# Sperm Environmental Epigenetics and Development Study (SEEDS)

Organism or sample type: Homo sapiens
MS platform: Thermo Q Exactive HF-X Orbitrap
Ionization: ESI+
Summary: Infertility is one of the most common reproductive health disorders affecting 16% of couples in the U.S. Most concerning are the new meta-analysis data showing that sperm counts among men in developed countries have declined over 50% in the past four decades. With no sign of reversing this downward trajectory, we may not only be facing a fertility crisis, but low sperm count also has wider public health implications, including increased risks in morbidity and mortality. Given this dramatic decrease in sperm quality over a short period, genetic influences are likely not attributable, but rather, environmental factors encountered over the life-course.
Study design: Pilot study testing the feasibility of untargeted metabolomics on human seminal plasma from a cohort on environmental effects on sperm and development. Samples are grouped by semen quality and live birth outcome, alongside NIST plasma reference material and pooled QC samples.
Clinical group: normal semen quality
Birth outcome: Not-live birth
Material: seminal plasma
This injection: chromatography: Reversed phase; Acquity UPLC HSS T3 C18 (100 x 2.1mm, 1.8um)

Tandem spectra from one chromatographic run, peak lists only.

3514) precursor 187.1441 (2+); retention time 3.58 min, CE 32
| m/z | rel. int. |
|---|---|
| 56.0498 | 136 |
| 58.0655 | 110 |
| 69.0701 | 131 |
| 70.0646 | 33 |
| 73.0394 | 68 |
| 74.0602 | 266 |
| 80.9455 | 54 |
| 84.0445 | 164 |
| 84.0809 | 147 |
| 86.0965 | 999 |
| 87.1001 | 24 |
| 98.0958 | 55 |
| 101.0710 | 830 |
| 110.0961 | 28 |
| 116.0707 | 445 |
| 116.9654 | 27 |
| 119.0810 | 40 |
| 124.1122 | 141 |
| 126.0920 | 94 |
| 126.1275 | 89 |
| 127.0582 | 20 |
| 129.1024 | 198 |
| 130.0866 | 150 |
| 142.0968 | 21 |
| 142.1228 | 637 |
| 143.1180 | 250 |
| 144.9976 | 41 |
| 147.1130 | 258 |
| 152.1065 | 21 |
| 154.9838 | 52 |
| 159.9850 | 36 |
| 169.1329 | 46 |
| 172.9928 | 197 |
| 187.1439 | 778 |
| 260.1978 | 81 |

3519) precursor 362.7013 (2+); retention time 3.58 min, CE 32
| m/z | rel. int. |
|---|---|
| 70.0654 | 109 |
| 70.2119 | 107 |
| 72.0810 | 161 |
| 84.0449 | 114 |
| 84.0807 | 368 |
| 86.0964 | 706 |
| 88.0391 | 356 |
| 97.9755 | 135 |
| 101.0706 | 137 |
| 106.0503 | 150 |
| 110.0718 | 618 |
| 129.1024 | 219 |
| 185.1642 | 318 |
| 187.1446 | 999 |
| 201.1238 | 289 |
| 213.1600 | 204 |
| 215.1393 | 361 |
| 253.0986 | 142 |
| 362.7003 | 339 |
| 512.2441 | 354 |

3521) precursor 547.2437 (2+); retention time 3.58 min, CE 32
| m/z | rel. int. |
|---|---|
| 83.0607 | 44 |
| 84.0443 | 80 |
| 84.0807 | 144 |
| 101.0716 | 48 |
| 110.0712 | 470 |
| 111.0758 | 29 |
| 119.0812 | 39 |
| 119.2514 | 29 |
| 129.1021 | 180 |
| 134.4732 | 26 |
| 136.0776 | 40 |
| 156.2010 | 28 |
| 164.1198 | 45 |
| 175.6921 | 28 |
| 209.1401 | 68 |
| 230.1141 | 37 |
| 252.0601 | 41 |
| 253.0959 | 39 |
| 483.1918 | 184 |
| 483.6940 | 66 |
| 538.2392 | 95 |
| 538.7292 | 55 |
| 547.2427 | 999 |
| 611.2344 | 50 |
| 668.2548 | 32 |
| 678.7667 | 31 |
| 1011.7194 | 36 |

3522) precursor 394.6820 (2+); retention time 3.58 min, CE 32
| m/z | rel. int. |
|---|---|
| 60.0444 | 145 |
| 84.0443 | 250 |
| 84.0810 | 232 |
| 102.0549 | 213 |
| 107.0497 | 65 |
| 110.0719 | 999 |
| 110.0978 | 95 |
| 122.0715 | 65 |
| 128.0712 | 117 |
| 129.1025 | 172 |
| 136.0756 | 358 |
| 147.0774 | 61 |
| 148.0600 | 65 |
| 162.0914 | 238 |
| 167.0938 | 141 |
| 178.0612 | 97 |
| 195.0867 | 238 |
| 209.1401 | 120 |
| 237.1346 | 78 |
| 247.1075 | 127 |
| 248.6289 | 69 |
| 265.1181 | 70 |
| 276.1572 | 109 |
| 288.1469 | 70 |
| 291.1352 | 282 |
| 302.1703 | 68 |
| 321.1557 | 150 |
| 330.1619 | 94 |
| 334.1526 | 75 |
| 352.1617 | 93 |
| 376.6752 | 68 |
| 385.6758 | 554 |
| 386.1754 | 207 |
| 394.6842 | 391 |
| 470.2293 | 67 |
| 503.2585 | 82 |

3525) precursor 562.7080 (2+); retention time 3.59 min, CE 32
| m/z | rel. int. |
|---|---|
| 84.0448 | 140 |
| 84.0804 | 216 |
| 88.0390 | 78 |
| 101.0707 | 101 |
| 110.0713 | 999 |
| 111.0742 | 73 |
| 112.0867 | 108 |
| 119.1541 | 65 |
| 129.1024 | 275 |
| 130.0648 | 104 |
| 136.0764 | 80 |
| 141.0658 | 74 |
| 152.2049 | 57 |
| 159.0751 | 67 |
| 164.0807 | 77 |
| 164.1167 | 115 |
| 190.0605 | 78 |
| 209.1391 | 170 |
| 237.1350 | 119 |
| 253.0937 | 72 |
| 302.7826 | 83 |
| 313.4875 | 66 |
| 334.1548 | 76 |
| 393.0541 | 66 |
| 426.6619 | 69 |
| 430.6531 | 101 |
| 540.6977 | 124 |
| 541.2760 | 114 |
| 553.7382 | 136 |
| 554.2575 | 78 |
| 555.9047 | 112 |

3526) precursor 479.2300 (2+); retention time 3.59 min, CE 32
| m/z | rel. int. |
|---|---|
| 70.0654 | 100 |
| 72.0808 | 67 |
| 84.0444 | 145 |
| 84.0807 | 92 |
| 86.0963 | 56 |
| 93.7345 | 41 |
| 110.0713 | 999 |
| 111.0738 | 59 |
| 129.1023 | 130 |
| 136.0761 | 159 |
| 164.1175 | 83 |
| 166.0593 | 45 |
| 182.0810 | 66 |
| 185.0922 | 47 |
| 209.1392 | 125 |
| 225.0986 | 80 |
| 236.0651 | 43 |
| 237.1340 | 89 |
| 253.0940 | 209 |
| 293.1106 | 55 |
| 375.3185 | 39 |
| 421.7108 | 156 |
| 422.2151 | 60 |
| 463.9294 | 44 |
| 470.2224 | 96 |
| 470.7064 | 67 |
| 479.2289 | 542 |
| 590.3400 | 55 |
| 705.3660 | 113 |
| 898.3120 | 50 |

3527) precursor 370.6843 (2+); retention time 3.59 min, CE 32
| m/z | rel. int. |
|---|---|
| 55.6508 | 94 |
| 60.0445 | 224 |
| 70.0650 | 158 |
| 70.4152 | 105 |
| 84.0446 | 318 |
| 84.0807 | 469 |
| 86.0963 | 479 |
| 87.0548 | 146 |
| 88.0392 | 114 |
| 106.0504 | 531 |
| 110.0715 | 999 |
| 120.0805 | 887 |
| 129.1027 | 431 |
| 134.4434 | 118 |
| 156.0767 | 206 |
| 266.1268 | 137 |
| 268.9716 | 92 |
| 302.7601 | 172 |
| 314.1593 | 141 |
| 334.7770 | 111 |
| 349.8105 | 94 |
| 353.1659 | 156 |
| 364.4928 | 118 |
| 455.2533 | 125 |

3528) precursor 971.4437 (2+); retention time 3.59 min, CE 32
| m/z | rel. int. |
|---|---|
| 138.0662 | 89 |
| 164.1180 | 491 |
| 192.1131 | 83 |
| 209.1395 | 999 |
| 237.1342 | 523 |
| 242.8317 | 62 |
| 253.0926 | 173 |
| 290.1617 | 62 |
| 292.1317 | 55 |
| 293.1145 | 58 |
| 334.1509 | 235 |
| 352.1611 | 236 |
| 423.1977 | 73 |
| 537.2417 | 58 |
| 645.8083 | 60 |
| 652.2687 | 275 |
| 653.2985 | 82 |
| 795.8676 | 86 |
| 853.3647 | 168 |
| 853.8658 | 99 |
| 880.9175 | 100 |
| 881.3877 | 73 |
| 902.9315 | 75 |
| 904.3516 | 122 |
| 953.9095 | 57 |
| 962.4216 | 255 |
| 962.9141 | 339 |
| 963.4082 | 138 |
| 1038.5332 | 224 |
| 1039.5347 | 70 |
| 1153.5664 | 92 |
| 1290.5786 | 275 |
| 1291.5880 | 106 |
| 1590.6660 | 93 |
| 1705.6825 | 129 |
| 1706.7068 | 71 |

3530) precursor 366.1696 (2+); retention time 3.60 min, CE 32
| m/z | rel. int. |
|---|---|
| 66.5324 | 260 |
| 70.0652 | 334 |
| 84.0444 | 609 |
| 84.0811 | 329 |
| 86.0960 | 404 |
| 88.0394 | 396 |
| 110.0707 | 574 |
| 138.0553 | 999 |
| 141.3151 | 301 |
| 156.0768 | 299 |
| 181.4247 | 274 |
| 200.1364 | 325 |
| 283.1296 | 263 |
| 289.3267 | 278 |
| 302.7992 | 509 |
| 378.1434 | 341 |
| 408.1803 | 328 |

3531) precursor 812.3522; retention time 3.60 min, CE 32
| m/z | rel. int. |
|---|---|
| 84.0800 | 292 |
| 110.0706 | 999 |
| 129.1018 | 712 |
| 155.0091 | 298 |
| 578.6180 | 338 |

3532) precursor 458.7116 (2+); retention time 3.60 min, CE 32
| m/z | rel. int. |
|---|---|
| 70.0653 | 259 |
| 72.0808 | 313 |
| 84.0445 | 423 |
| 84.0808 | 443 |
| 86.0965 | 171 |
| 100.0400 | 90 |
| 101.0713 | 268 |
| 102.0549 | 410 |
| 110.0725 | 283 |
| 128.0349 | 100 |
| 128.0712 | 112 |
| 129.1025 | 999 |
| 134.0453 | 106 |
| 136.0769 | 136 |
| 139.0873 | 91 |
| 142.1108 | 99 |
| 145.0615 | 175 |
| 172.0597 | 91 |
| 185.0923 | 663 |
| 187.1445 | 113 |
| 211.0703 | 98 |
| 213.0876 | 213 |
| 229.0823 | 709 |
| 239.1510 | 172 |
| 240.1339 | 260 |
| 244.1287 | 111 |
| 257.0782 | 203 |
| 262.1399 | 375 |
| 373.1739 | 139 |
| 385.1371 | 96 |
| 428.1921 | 86 |
| 450.2032 | 141 |
| 450.7270 | 134 |
| 458.7171 | 101 |
| 546.2885 | 104 |
| 661.3162 | 392 |

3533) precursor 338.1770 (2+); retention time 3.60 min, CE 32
| m/z | rel. int. |
|---|---|
| 70.0654 | 180 |
| 84.0447 | 219 |
| 84.0813 | 432 |
| 108.9040 | 132 |
| 110.0711 | 999 |
| 129.1027 | 220 |
| 130.0660 | 229 |
| 159.0931 | 153 |
| 209.0919 | 302 |
| 215.6732 | 120 |
| 217.0671 | 147 |
| 293.1095 | 249 |
| 302.8221 | 162 |
| 332.4808 | 166 |

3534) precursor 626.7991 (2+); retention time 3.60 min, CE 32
| m/z | rel. int. |
|---|---|
| 110.0712 | 9 |
| 112.0871 | 21 |
| 115.0865 | 16 |
| 119.0494 | 10 |
| 130.0501 | 12 |
| 136.0757 | 125 |
| 147.0765 | 21 |
| 156.7150 | 9 |
| 157.0985 | 16 |
| 175.1175 | 21 |
| 185.0924 | 11 |
| 227.1145 | 9 |
| 233.1290 | 16 |
| 261.1242 | 9 |
| 269.1251 | 10 |
| 286.1521 | 14 |
| 303.1783 | 17 |
| 304.1627 | 18 |
| 411.2015 | 9 |
| 415.1877 | 9 |
| 432.2189 | 33 |
| 536.7545 | 19 |
| 545.2644 | 14 |
| 553.7708 | 34 |
| 554.2589 | 22 |
| 562.7726 | 105 |
| 563.2746 | 42 |
| 604.2880 | 20 |
| 617.7958 | 24 |
| 618.2920 | 53 |
| 618.7845 | 22 |
| 626.7997 | 999 |
| 662.3027 | 10 |
| 821.3978 | 20 |
| 950.4055 | 11 |
| 975.4438 | 15 |

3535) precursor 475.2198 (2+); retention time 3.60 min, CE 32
| m/z | rel. int. |
|---|---|
| 72.0809 | 168 |
| 84.0441 | 154 |
| 110.0716 | 999 |
| 147.8763 | 105 |
| 209.1398 | 208 |
| 465.7327 | 183 |
| 470.2070 | 127 |
| 470.4691 | 165 |
| 470.7162 | 131 |
| 475.2235 | 402 |
| 510.2244 | 125 |
| 647.3177 | 112 |
| 776.3477 | 134 |

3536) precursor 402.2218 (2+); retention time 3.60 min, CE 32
| m/z | rel. int. |
|---|---|
| 56.0498 | 30 |
| 70.0653 | 68 |
| 74.0601 | 156 |
| 84.0444 | 77 |
| 86.0964 | 37 |
| 102.0550 | 54 |
| 112.0871 | 48 |
| 115.0868 | 35 |
| 140.0696 | 34 |
| 141.0659 | 17 |
| 159.0766 | 18 |
| 166.1135 | 50 |
| 168.0654 | 24 |
| 175.1193 | 52 |
| 185.0920 | 24 |
| 203.1027 | 79 |
| 222.6559 | 87 |
| 223.1581 | 14 |
| 230.6349 | 65 |
| 231.0970 | 33 |
| 271.1804 | 15 |
| 287.1771 | 125 |
| 287.6796 | 27 |
| 288.2022 | 15 |
| 323.6670 | 54 |
| 328.1606 | 20 |
| 337.1696 | 15 |
| 345.6800 | 374 |
| 346.1812 | 99 |
| 380.2106 | 53 |
| 380.7101 | 15 |
| 384.7025 | 18 |
| 393.7074 | 24 |
| 402.2220 | 999 |
| 443.2374 | 22 |
| 556.3204 | 34 |

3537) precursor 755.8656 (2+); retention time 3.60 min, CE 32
| m/z | rel. int. |
|---|---|
| 105.0662 | 21 |
| 110.0715 | 68 |
| 129.1024 | 101 |
| 130.0863 | 15 |
| 147.1131 | 20 |
| 157.0972 | 31 |
| 167.0820 | 12 |
| 181.0614 | 12 |
| 185.0918 | 18 |
| 209.0924 | 15 |
| 216.0981 | 36 |
| 225.0972 | 14 |
| 226.1205 | 20 |
| 240.0895 | 15 |
| 241.0824 | 18 |
| 244.1298 | 15 |
| 249.0983 | 12 |
| 258.1081 | 20 |
| 261.1556 | 40 |
| 267.1048 | 12 |
| 295.1421 | 29 |
| 313.1501 | 17 |
| 332.1953 | 35 |
| 442.1874 | 20 |
| 460.2923 | 13 |
| 675.3785 | 19 |
| 682.8133 | 20 |
| 683.3098 | 14 |
| 691.8240 | 19 |
| 707.3337 | 15 |
| 746.8661 | 62 |
| 747.3527 | 66 |
| 747.8371 | 15 |
| 755.8694 | 999 |
| 812.4370 | 18 |
| 836.3532 | 14 |

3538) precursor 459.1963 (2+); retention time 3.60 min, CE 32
| m/z | rel. int. |
|---|---|
| 70.0655 | 231 |
| 72.0807 | 331 |
| 74.0605 | 124 |
| 84.0446 | 450 |
| 84.0807 | 554 |
| 86.0967 | 204 |
| 100.0398 | 123 |
| 101.0707 | 291 |
| 102.0553 | 461 |
| 110.0722 | 207 |
| 128.0347 | 121 |
| 128.0708 | 153 |
| 129.1024 | 999 |
| 142.1097 | 95 |
| 145.0613 | 184 |
| 172.0606 | 102 |
| 185.0926 | 689 |
| 187.1454 | 136 |
| 211.0717 | 92 |
| 213.0880 | 251 |
| 226.1195 | 101 |
| 229.0817 | 749 |
| 239.1489 | 223 |
| 240.1352 | 301 |
| 244.1279 | 106 |
| 257.0772 | 197 |
| 262.1402 | 393 |
| 272.1239 | 117 |
| 355.1575 | 132 |
| 372.1887 | 114 |
| 373.1731 | 186 |
| 385.1330 | 100 |
| 450.7348 | 323 |
| 451.2249 | 87 |
| 644.2862 | 86 |
| 661.3135 | 423 |

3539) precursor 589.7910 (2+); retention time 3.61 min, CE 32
| m/z | rel. int. |
|---|---|
| 84.0444 | 42 |
| 84.0808 | 73 |
| 86.0966 | 56 |
| 101.0710 | 50 |
| 102.0549 | 57 |
| 110.0716 | 63 |
| 129.0666 | 39 |
| 129.1022 | 68 |
| 143.1180 | 37 |
| 147.0764 | 74 |
| 157.0620 | 29 |
| 175.0709 | 44 |
| 187.1440 | 290 |
| 188.1472 | 39 |
| 215.1386 | 36 |
| 517.5629 | 52 |
| 517.8999 | 23 |
| 518.8998 | 62 |
| 519.2354 | 24 |
| 532.7709 | 54 |
| 533.2797 | 26 |
| 545.2878 | 40 |
| 572.2657 | 23 |
| 581.2795 | 298 |
| 581.7789 | 148 |
| 584.2646 | 49 |
| 584.5909 | 42 |
| 589.7902 | 999 |
| 705.2894 | 25 |
| 713.7963 | 42 |
| 766.8380 | 35 |
| 775.3555 | 29 |
| 775.8449 | 94 |
| 776.3408 | 41 |
| 777.8481 | 145 |
| 778.3411 | 48 |

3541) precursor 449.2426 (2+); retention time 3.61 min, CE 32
| m/z | rel. int. |
|---|---|
| 70.0651 | 185 |
| 72.0807 | 112 |
| 84.0447 | 242 |
| 84.0808 | 342 |
| 86.0965 | 112 |
| 101.0711 | 93 |
| 102.0547 | 112 |
| 110.0715 | 999 |
| 129.1022 | 696 |
| 130.0506 | 279 |
| 143.1164 | 78 |
| 147.0762 | 347 |
| 164.1181 | 164 |
| 166.0614 | 575 |
| 171.1117 | 69 |
| 187.1438 | 137 |
| 195.0842 | 146 |
| 198.1243 | 66 |
| 209.1395 | 209 |
| 216.1344 | 257 |
| 220.1078 | 329 |
| 237.1343 | 796 |
| 238.1369 | 59 |
| 241.0798 | 70 |
| 258.1093 | 111 |
| 294.1570 | 124 |
| 399.7089 | 593 |
| 400.2107 | 248 |
| 431.7289 | 214 |
| 432.2246 | 106 |
| 440.7271 | 71 |
| 449.2429 | 987 |
| 491.2451 | 73 |
| 515.2823 | 80 |
| 661.3519 | 413 |
| 662.3457 | 141 |

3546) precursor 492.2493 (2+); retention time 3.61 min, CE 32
| m/z | rel. int. |
|---|---|
| 70.0651 | 186 |
| 72.0807 | 98 |
| 83.0602 | 48 |
| 84.0448 | 199 |
| 84.0805 | 145 |
| 86.0966 | 72 |
| 87.0552 | 76 |
| 88.0395 | 88 |
| 93.0443 | 63 |
| 101.0709 | 54 |
| 110.0715 | 999 |
| 129.1022 | 214 |
| 133.0617 | 62 |
| 136.0758 | 241 |
| 138.0657 | 74 |
| 164.1187 | 122 |
| 182.0813 | 120 |
| 185.0972 | 47 |
| 203.8846 | 51 |
| 209.0983 | 46 |
| 209.1375 | 226 |
| 237.1353 | 104 |
| 238.5284 | 45 |
| 249.0983 | 61 |
| 266.1242 | 54 |
| 302.7732 | 46 |
| 352.1620 | 52 |
| 427.1961 | 55 |
| 476.9417 | 57 |
| 477.2018 | 101 |
| 481.2050 | 133 |
| 481.4586 | 81 |
| 483.7394 | 86 |
| 488.2051 | 82 |
| 492.2471 | 365 |
| 538.2320 | 61 |

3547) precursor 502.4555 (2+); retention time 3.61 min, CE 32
| m/z | rel. int. |
|---|---|
| 70.0652 | 457 |
| 74.0600 | 58 |
| 84.0444 | 78 |
| 84.0808 | 92 |
| 86.0964 | 114 |
| 101.0710 | 186 |
| 105.0658 | 49 |
| 110.0714 | 221 |
| 129.1024 | 100 |
| 142.1227 | 71 |
| 143.1180 | 44 |
| 157.0965 | 60 |
| 167.0920 | 46 |
| 185.0908 | 38 |
| 187.1441 | 999 |
| 188.1471 | 71 |
| 195.0877 | 81 |
| 215.1393 | 147 |
| 216.0976 | 37 |
| 266.1613 | 32 |
| 276.1560 | 62 |
| 314.1418 | 34 |
| 428.1812 | 35 |
| 431.1938 | 435 |
| 431.5285 | 223 |
| 431.8561 | 30 |
| 470.2303 | 40 |
| 494.2492 | 41 |
| 572.7596 | 59 |
| 597.7600 | 75 |
| 598.2611 | 32 |
| 637.2781 | 47 |
| 637.7825 | 41 |
| 646.2867 | 548 |
| 646.7876 | 307 |
| 647.2818 | 40 |

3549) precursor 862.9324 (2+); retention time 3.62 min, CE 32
| m/z | rel. int. |
|---|---|
| 129.1024 | 76 |
| 142.1237 | 17 |
| 147.1129 | 16 |
| 157.0974 | 24 |
| 185.0931 | 18 |
| 187.1441 | 163 |
| 215.1389 | 22 |
| 216.0985 | 26 |
| 225.0973 | 18 |
| 226.1185 | 15 |
| 258.1104 | 14 |
| 261.1565 | 44 |
| 295.1451 | 24 |
| 313.1518 | 17 |
| 332.1938 | 30 |
| 442.1975 | 21 |
| 460.2883 | 19 |
| 655.3102 | 14 |
| 675.3757 | 27 |
| 682.8157 | 19 |
| 683.3065 | 22 |
| 746.8671 | 35 |
| 747.3506 | 39 |
| 747.8456 | 16 |
| 755.8694 | 313 |
| 756.3555 | 175 |
| 789.8666 | 15 |
| 812.4355 | 33 |
| 836.3488 | 18 |
| 853.9416 | 26 |
| 854.4226 | 36 |
| 862.9265 | 999 |
| 1051.4460 | 14 |
| 1069.5114 | 16 |
| 1510.6924 | 33 |
| 1511.7063 | 17 |

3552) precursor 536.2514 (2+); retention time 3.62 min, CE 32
| m/z | rel. int. |
|---|---|
| 84.0443 | 57 |
| 84.0806 | 143 |
| 87.0549 | 61 |
| 110.0714 | 809 |
| 111.0754 | 44 |
| 129.1024 | 181 |
| 130.0664 | 46 |
| 130.0863 | 57 |
| 147.1124 | 60 |
| 156.0782 | 50 |
| 175.1191 | 59 |
| 216.0968 | 39 |
| 225.0992 | 49 |
| 235.0822 | 58 |
| 253.0938 | 95 |
| 357.6711 | 53 |
| 367.1417 | 40 |
| 404.2660 | 47 |
| 412.7012 | 39 |
| 421.7145 | 291 |
| 422.2174 | 96 |
| 462.2430 | 93 |
| 463.2127 | 79 |
| 463.6961 | 55 |
| 472.2043 | 53 |
| 479.2273 | 80 |
| 518.2477 | 50 |
| 518.7327 | 70 |
| 526.7672 | 133 |
| 527.2520 | 289 |
| 527.7454 | 268 |
| 528.2445 | 52 |
| 536.2542 | 999 |
| 577.2775 | 61 |
| 590.3463 | 112 |
| 705.3710 | 127 |

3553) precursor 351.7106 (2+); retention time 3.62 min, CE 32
| m/z | rel. int. |
|---|---|
| 70.0653 | 222 |
| 71.0493 | 39 |
| 84.0444 | 499 |
| 86.0964 | 217 |
| 102.0551 | 254 |
| 112.0870 | 166 |
| 115.0864 | 105 |
| 166.1137 | 165 |
| 175.1185 | 117 |
| 193.1326 | 39 |
| 195.0762 | 67 |
| 213.0841 | 38 |
| 222.6556 | 210 |
| 223.1576 | 37 |
| 230.6349 | 123 |
| 241.0812 | 56 |
| 256.6284 | 52 |
| 271.1768 | 39 |
| 272.1672 | 37 |
| 277.6378 | 51 |
| 286.1509 | 225 |
| 286.6443 | 203 |
| 287.1784 | 248 |
| 287.6798 | 55 |
| 288.2025 | 88 |
| 290.1656 | 50 |
| 295.1563 | 999 |
| 295.6576 | 217 |
| 313.1701 | 173 |
| 313.6690 | 66 |
| 314.1900 | 36 |
| 334.1778 | 53 |
| 342.6932 | 230 |
| 343.1875 | 218 |
| 343.6843 | 45 |
| 427.2795 | 47 |

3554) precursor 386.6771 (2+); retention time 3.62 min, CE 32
| m/z | rel. int. |
|---|---|
| 60.0446 | 295 |
| 70.0288 | 203 |
| 70.0651 | 175 |
| 72.0809 | 171 |
| 74.0599 | 136 |
| 84.0807 | 441 |
| 87.0555 | 371 |
| 88.0394 | 944 |
| 106.0501 | 182 |
| 110.0714 | 999 |
| 129.1029 | 433 |
| 130.0655 | 558 |
| 132.0816 | 113 |
| 159.0910 | 324 |
| 167.0464 | 120 |
| 190.0617 | 130 |
| 209.0546 | 132 |
| 227.0671 | 142 |
| 235.0801 | 154 |
| 253.0939 | 281 |
| 263.0779 | 120 |
| 339.1911 | 237 |
| 352.1585 | 329 |
| 360.8312 | 211 |
| 361.4944 | 161 |
| 369.4960 | 147 |
| 375.4965 | 340 |
| 375.8287 | 119 |
| 381.1711 | 317 |
| 381.5034 | 271 |
| 465.2326 | 162 |
| 465.7351 | 154 |
| 491.2942 | 143 |
| 522.7495 | 124 |
| 527.7416 | 132 |
| 528.2418 | 124 |

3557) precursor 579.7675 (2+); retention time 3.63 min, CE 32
| m/z | rel. int. |
|---|---|
| 84.0811 | 63 |
| 88.0390 | 25 |
| 110.0714 | 477 |
| 112.0870 | 22 |
| 129.1024 | 103 |
| 130.0649 | 32 |
| 187.1442 | 23 |
| 225.0995 | 24 |
| 234.1447 | 31 |
| 235.0833 | 46 |
| 253.0923 | 113 |
| 268.1772 | 31 |
| 274.1193 | 28 |
| 332.0964 | 23 |
| 349.1268 | 40 |
| 350.1121 | 30 |
| 367.1363 | 24 |
| 412.7145 | 28 |
| 456.2259 | 21 |
| 465.2373 | 195 |
| 465.7340 | 81 |
| 482.1565 | 34 |
| 491.2932 | 38 |
| 508.9138 | 32 |
| 518.7328 | 23 |
| 527.2523 | 72 |
| 527.7433 | 39 |
| 570.7634 | 69 |
| 571.2585 | 143 |
| 571.7538 | 67 |
| 572.3276 | 28 |
| 579.7685 | 999 |
| 677.3699 | 106 |
| 687.3557 | 26 |
| 792.3950 | 101 |
| 793.4017 | 22 |

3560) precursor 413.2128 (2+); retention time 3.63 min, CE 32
| m/z | rel. int. |
|---|---|
| 60.6478 | 21 |
| 70.0647 | 74 |
| 75.8007 | 18 |
| 84.0440 | 40 |
| 84.0799 | 77 |
| 108.7123 | 19 |
| 110.0722 | 109 |
| 110.0854 | 24 |
| 112.0863 | 25 |
| 115.0853 | 35 |
| 129.1021 | 43 |
| 175.1177 | 30 |
| 203.1015 | 22 |
| 219.9385 | 19 |
| 251.1103 | 20 |
| 270.3857 | 22 |
| 271.1846 | 25 |
| 301.1372 | 29 |
| 326.6544 | 45 |
| 329.6000 | 33 |
| 347.6658 | 215 |
| 348.1613 | 73 |
| 356.6671 | 74 |
| 391.1945 | 69 |
| 392.2043 | 26 |
| 404.1996 | 71 |
| 404.6241 | 67 |
| 413.2099 | 999 |
| 609.7406 | 22 |
| 630.3140 | 40 |
| 672.3289 | 40 |

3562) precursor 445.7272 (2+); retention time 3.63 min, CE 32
| m/z | rel. int. |
|---|---|
| 65.1523 | 37 |
| 70.0653 | 999 |
| 74.0605 | 54 |
| 84.0447 | 157 |
| 84.0810 | 418 |
| 85.0403 | 39 |
| 86.0965 | 738 |
| 101.0712 | 170 |
| 102.0557 | 39 |
| 105.0660 | 69 |
| 110.0715 | 316 |
| 116.0699 | 41 |
| 129.1028 | 366 |
| 142.1092 | 501 |
| 143.1178 | 91 |
| 147.0791 | 38 |
| 147.1133 | 63 |
| 157.0977 | 60 |
| 170.1060 | 139 |
| 187.1444 | 724 |
| 209.0941 | 76 |
| 216.1007 | 74 |
| 216.8051 | 62 |
| 221.1120 | 45 |
| 337.0625 | 45 |
| 417.1930 | 72 |
| 510.2138 | 56 |
| 510.5466 | 52 |
| 516.2158 | 119 |
| 516.5496 | 108 |
| 516.8682 | 60 |
| 522.2194 | 288 |
| 522.5558 | 158 |
| 522.8967 | 92 |
| 555.9256 | 56 |
| 675.3890 | 53 |

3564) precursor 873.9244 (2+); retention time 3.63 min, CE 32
| m/z | rel. int. |
|---|---|
| 129.1024 | 39 |
| 142.1234 | 18 |
| 157.0978 | 16 |
| 187.1441 | 179 |
| 188.1471 | 12 |
| 215.1410 | 19 |
| 261.1550 | 17 |
| 295.1415 | 14 |
| 332.1935 | 17 |
| 442.1943 | 12 |
| 627.7794 | 12 |
| 628.2791 | 12 |
| 636.7770 | 12 |
| 693.2921 | 18 |
| 693.8071 | 19 |
| 694.2977 | 28 |
| 697.3577 | 13 |
| 702.8094 | 30 |
| 703.3072 | 16 |
| 757.8678 | 31 |
| 758.3442 | 39 |
| 758.8489 | 17 |
| 766.8593 | 181 |
| 767.3521 | 110 |
| 767.8502 | 34 |
| 809.8668 | 23 |
| 810.3778 | 17 |
| 834.4084 | 13 |
| 852.9046 | 12 |
| 864.9252 | 34 |
| 865.4172 | 43 |
| 865.8807 | 23 |
| 873.9168 | 999 |
| 1091.4796 | 15 |
| 1532.6785 | 44 |
| 1533.6710 | 26 |

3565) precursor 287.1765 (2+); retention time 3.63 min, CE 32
| m/z | rel. int. |
|---|---|
| 70.0653 | 164 |
| 71.0489 | 22 |
| 84.0444 | 167 |
| 84.0806 | 24 |
| 86.0966 | 153 |
| 102.0551 | 55 |
| 112.0872 | 107 |
| 115.0863 | 54 |
| 129.0652 | 20 |
| 154.0614 | 36 |
| 166.1140 | 37 |
| 175.1188 | 79 |
| 192.1066 | 40 |
| 209.0925 | 31 |
| 213.1183 | 25 |
| 215.9339 | 31 |
| 221.6296 | 102 |
| 222.1241 | 76 |
| 222.6554 | 89 |
| 223.1588 | 23 |
| 225.6459 | 45 |
| 230.6350 | 621 |
| 231.1357 | 77 |
| 246.6513 | 20 |
| 248.6476 | 66 |
| 249.1486 | 33 |
| 257.6548 | 27 |
| 269.1228 | 31 |
| 269.6570 | 36 |
| 270.9810 | 22 |
| 271.1737 | 23 |
| 272.1734 | 44 |
| 278.1717 | 76 |
| 278.6675 | 81 |
| 287.1773 | 999 |
| 302.7700 | 25 |

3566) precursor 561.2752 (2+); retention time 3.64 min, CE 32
| m/z | rel. int. |
|---|---|
| 84.0444 | 198 |
| 84.0809 | 132 |
| 101.0709 | 105 |
| 102.0552 | 50 |
| 129.0679 | 61 |
| 129.1023 | 165 |
| 130.0501 | 575 |
| 145.0607 | 54 |
| 147.0766 | 999 |
| 147.0969 | 26 |
| 148.0796 | 36 |
| 159.1140 | 23 |
| 171.0760 | 24 |
| 201.0863 | 51 |
| 216.0965 | 26 |
| 216.1351 | 65 |
| 218.1134 | 151 |
| 240.0892 | 33 |
| 258.1061 | 29 |
| 275.1333 | 50 |
| 327.1670 | 29 |
| 345.1742 | 30 |
| 362.1661 | 136 |
| 461.2304 | 23 |
| 473.2363 | 35 |
| 548.2724 | 31 |
| 552.2697 | 29 |
| 561.2759 | 49 |
| 649.3069 | 23 |
| 742.3724 | 23 |
| 760.3884 | 55 |
| 847.4283 | 26 |
| 904.4312 | 33 |
| 957.4600 | 31 |
| 975.4773 | 88 |
| 976.4747 | 37 |

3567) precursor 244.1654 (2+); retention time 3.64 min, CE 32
| m/z | rel. int. |
|---|---|
| 50.0585 | 54 |
| 72.0810 | 151 |
| 84.0446 | 183 |
| 84.0808 | 151 |
| 85.0481 | 90 |
| 86.0965 | 999 |
| 87.0997 | 181 |
| 106.6869 | 56 |
| 129.1027 | 287 |
| 130.0673 | 63 |
| 130.0870 | 134 |
| 132.1023 | 211 |
| 133.1059 | 213 |
| 147.1130 | 210 |
| 183.9118 | 55 |
| 185.1670 | 320 |
| 185.9082 | 123 |
| 198.1307 | 479 |
| 204.1353 | 219 |
| 221.0698 | 96 |
| 226.0674 | 118 |
| 229.9283 | 137 |
| 275.1693 | 371 |
| 296.5312 | 65 |
| 374.2386 | 153 |
| 455.6319 | 61 |

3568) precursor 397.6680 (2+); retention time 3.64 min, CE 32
| m/z | rel. int. |
|---|---|
| 56.9851 | 253 |
| 62.7567 | 273 |
| 70.0654 | 290 |
| 84.0444 | 279 |
| 84.0808 | 361 |
| 110.0722 | 716 |
| 112.0089 | 285 |
| 117.0584 | 247 |
| 129.1029 | 747 |
| 136.0787 | 256 |
| 148.8376 | 241 |
| 151.2864 | 285 |
| 216.8349 | 258 |
| 218.7932 | 237 |
| 296.7296 | 260 |
| 344.0504 | 254 |
| 397.6670 | 999 |

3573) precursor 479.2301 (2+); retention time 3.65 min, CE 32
| m/z | rel. int. |
|---|---|
| 70.0652 | 66 |
| 84.0448 | 309 |
| 84.0811 | 200 |
| 86.0970 | 81 |
| 87.0553 | 115 |
| 88.0394 | 124 |
| 101.0711 | 99 |
| 110.0712 | 711 |
| 129.1022 | 151 |
| 130.0485 | 214 |
| 132.0791 | 90 |
| 136.0766 | 191 |
| 147.0759 | 199 |
| 159.0896 | 79 |
| 202.1218 | 86 |
| 225.0983 | 170 |
| 235.0835 | 84 |
| 236.0675 | 154 |
| 253.0930 | 442 |
| 368.1208 | 70 |
| 406.1816 | 79 |
| 415.1855 | 113 |
| 421.7139 | 267 |
| 422.2215 | 79 |
| 456.2182 | 73 |
| 460.4745 | 79 |
| 462.2338 | 122 |
| 470.2225 | 133 |
| 470.7278 | 165 |
| 470.9807 | 99 |
| 479.2313 | 999 |
| 558.2901 | 147 |
| 577.2708 | 91 |
| 590.3405 | 106 |
| 604.2991 | 71 |
| 705.3621 | 159 |

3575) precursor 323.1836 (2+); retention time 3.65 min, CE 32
| m/z | rel. int. |
|---|---|
| 64.3611 | 122 |
| 70.0651 | 203 |
| 84.0442 | 300 |
| 84.0809 | 189 |
| 95.0605 | 196 |
| 110.0707 | 423 |
| 130.0658 | 192 |
| 187.1046 | 152 |
| 194.3681 | 133 |
| 218.8667 | 285 |
| 258.8627 | 296 |
| 261.3958 | 138 |
| 269.1809 | 436 |
| 278.1864 | 818 |
| 278.6843 | 235 |
| 301.1892 | 999 |
| 301.6906 | 199 |
| 308.8995 | 399 |
| 383.6530 | 135 |

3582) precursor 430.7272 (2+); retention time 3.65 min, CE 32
| m/z | rel. int. |
|---|---|
| 60.0449 | 128 |
| 70.0652 | 752 |
| 72.0809 | 222 |
| 84.0445 | 980 |
| 84.0807 | 280 |
| 85.0292 | 75 |
| 86.0967 | 174 |
| 87.0555 | 193 |
| 88.0395 | 303 |
| 101.0708 | 431 |
| 102.0551 | 188 |
| 105.0662 | 104 |
| 110.0710 | 427 |
| 129.0675 | 98 |
| 129.1021 | 999 |
| 130.0498 | 743 |
| 141.1024 | 87 |
| 147.0764 | 867 |
| 157.0961 | 281 |
| 183.1137 | 100 |
| 195.0839 | 90 |
| 199.0730 | 87 |
| 200.1396 | 446 |
| 216.0996 | 83 |
| 226.0806 | 111 |
| 228.1360 | 305 |
| 234.1062 | 120 |
| 239.1505 | 69 |
| 241.0847 | 119 |
| 243.1098 | 112 |
| 244.0929 | 85 |
| 258.1099 | 78 |
| 424.1915 | 101 |
| 470.2334 | 104 |
| 597.7547 | 177 |
| 704.3574 | 106 |

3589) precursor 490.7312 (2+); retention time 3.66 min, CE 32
| m/z | rel. int. |
|---|---|
| 70.0652 | 79 |
| 84.0441 | 105 |
| 84.0810 | 62 |
| 86.0959 | 120 |
| 88.0389 | 73 |
| 110.0714 | 999 |
| 111.0746 | 41 |
| 126.0542 | 88 |
| 129.1021 | 158 |
| 133.0596 | 51 |
| 138.0687 | 34 |
| 144.0652 | 64 |
| 156.0766 | 89 |
| 172.6292 | 32 |
| 178.1350 | 60 |
| 186.0766 | 51 |
| 201.1238 | 101 |
| 204.0853 | 54 |
| 223.1546 | 180 |
| 251.1500 | 151 |
| 386.2053 | 43 |
| 416.6856 | 44 |
| 417.1790 | 33 |
| 432.6963 | 47 |
| 442.1993 | 39 |
| 481.1972 | 35 |
| 481.7116 | 34 |
| 482.2266 | 34 |
| 490.7295 | 704 |
| 531.2991 | 75 |
| 615.2806 | 89 |
| 633.2538 | 47 |
| 682.3790 | 51 |
| 730.3002 | 110 |
| 731.3148 | 47 |
| 843.4083 | 47 |

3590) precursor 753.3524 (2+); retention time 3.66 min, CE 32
| m/z | rel. int. |
|---|---|
| 110.0715 | 158 |
| 129.1028 | 80 |
| 142.1243 | 49 |
| 157.0978 | 76 |
| 185.0910 | 37 |
| 187.1441 | 434 |
| 195.0882 | 76 |
| 215.1402 | 46 |
| 244.0945 | 35 |
| 266.1624 | 29 |
| 271.2678 | 29 |
| 276.1541 | 70 |
| 295.1428 | 37 |
| 302.7856 | 31 |
| 314.1424 | 28 |
| 428.1799 | 40 |
| 470.2298 | 48 |
| 572.7579 | 67 |
| 597.7631 | 47 |
| 607.2891 | 34 |
| 637.2848 | 55 |
| 637.7754 | 36 |
| 646.2869 | 999 |
| 646.5463 | 65 |
| 646.7892 | 385 |
| 753.3561 | 829 |
| 1291.5397 | 153 |
| 1292.5714 | 51 |

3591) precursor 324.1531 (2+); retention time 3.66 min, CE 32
| m/z | rel. int. |
|---|---|
| 70.0653 | 204 |
| 70.4542 | 53 |
| 72.0807 | 305 |
| 80.0592 | 57 |
| 84.0443 | 180 |
| 88.0394 | 173 |
| 99.0911 | 82 |
| 102.0549 | 154 |
| 110.0719 | 78 |
| 112.0863 | 67 |
| 127.0874 | 157 |
| 130.0495 | 107 |
| 142.0867 | 128 |
| 148.0605 | 124 |
| 157.1096 | 70 |
| 187.1079 | 999 |
| 188.1098 | 66 |
| 209.0547 | 82 |
| 215.1026 | 111 |
| 239.1520 | 74 |
| 241.0837 | 81 |
| 241.1322 | 92 |
| 294.1492 | 59 |
| 379.6980 | 50 |
| 415.1965 | 84 |
| 416.1871 | 97 |
| 433.2053 | 750 |
| 434.2005 | 109 |
| 436.0311 | 66 |

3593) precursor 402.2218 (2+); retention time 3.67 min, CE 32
| m/z | rel. int. |
|---|---|
| 56.0498 | 28 |
| 62.4841 | 24 |
| 70.0654 | 58 |
| 74.0598 | 104 |
| 80.4238 | 22 |
| 84.0442 | 78 |
| 84.0809 | 51 |
| 86.0959 | 94 |
| 102.0548 | 30 |
| 110.0710 | 96 |
| 115.0876 | 23 |
| 129.1025 | 65 |
| 139.4354 | 27 |
| 140.0703 | 24 |
| 156.0768 | 108 |
| 175.1198 | 59 |
| 203.1025 | 60 |
| 222.6553 | 75 |
| 230.6363 | 60 |
| 231.0957 | 38 |
| 238.2892 | 31 |
| 287.1765 | 71 |
| 302.8187 | 30 |
| 323.6692 | 41 |
| 337.1689 | 32 |
| 345.6798 | 330 |
| 346.1821 | 65 |
| 380.2067 | 47 |
| 393.7108 | 27 |
| 396.5298 | 50 |
| 402.2222 | 999 |
